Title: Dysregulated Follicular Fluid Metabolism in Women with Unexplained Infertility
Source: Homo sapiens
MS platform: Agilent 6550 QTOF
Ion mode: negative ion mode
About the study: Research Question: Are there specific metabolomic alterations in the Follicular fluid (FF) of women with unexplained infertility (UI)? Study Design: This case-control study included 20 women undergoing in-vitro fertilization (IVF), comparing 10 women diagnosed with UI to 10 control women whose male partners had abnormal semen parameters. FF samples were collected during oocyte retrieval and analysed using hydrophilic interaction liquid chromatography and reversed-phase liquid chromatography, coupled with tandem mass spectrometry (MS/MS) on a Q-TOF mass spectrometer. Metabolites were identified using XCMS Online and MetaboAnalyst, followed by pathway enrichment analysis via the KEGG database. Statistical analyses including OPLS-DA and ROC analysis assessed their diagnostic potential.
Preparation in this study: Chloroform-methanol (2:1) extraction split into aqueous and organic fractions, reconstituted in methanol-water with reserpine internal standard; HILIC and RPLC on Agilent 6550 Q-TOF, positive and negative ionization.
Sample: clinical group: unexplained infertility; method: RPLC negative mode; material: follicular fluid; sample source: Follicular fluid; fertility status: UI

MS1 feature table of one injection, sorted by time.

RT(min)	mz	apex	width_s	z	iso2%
22.50	218.988	3.7e2	14	-	-
22.50	176.915	3.4e2	13	-	-
22.50	250.895	3.4e2	11	-	-
22.50	154.991	3.4e2	12	-	-
22.53	316.987	3.5e2	6	-	-
22.55	157.906	5.0e2	21	-	-
22.55	331.918	4.9e2	26	-	-
22.57	202.802	4.3e2	18	-	-
22.57	266.987	3.7e2	15	-	-
22.57	268.984	3.3e2	29	-	-
22.60	220.980	3.5e2	10	-	-
22.62	264.990	4.7e2	7	-	-
22.62	178.993	3.9e2	14	-	-
22.63	158.918	6.7e2	10	-	-
22.63	332.916	4.8e2	23	-	-
22.63	202.961	3.9e2	10	-	-
22.65	162.018	6.1e2	31	-	-
22.65	200.920	4.9e2	32	-	-
22.65	268.798	4.5e2	14	-	-
22.67	232.919	8.9e2	10	-	-
22.67	154.952	6.8e2	8	-	-
22.67	177.842	4.7e2	7	-	-
22.68	272.905	4.0e2	10	-	-
22.68	142.992	3.7e2	18	-	-
22.72	224.995	4.1e2	10	-	-
22.74	306.998	3.1e2	7	-	-
22.74	202.992	3.0e2	9	-	-
22.75	190.889	4.7e2	30	-	-
22.75	170.944	4.0e2	20	-	-
22.77	172.954	6.7e2	11	-	-
22.77	180.856	3.6e2	10	-	-
22.79	214.992	2.9e2	12	-	-
22.82	228.862	4.2e2	14	-	-
22.82	252.991	2.8e2	8	-	-
22.84	136.863	8.0e2	9	-	-
22.85	154.951	8.7e2	5	-	-
22.85	220.984	4.8e2	7	-	-
22.85	264.991	3.2e2	6	-	-
22.91	186.871	4.8e2	8	-	-
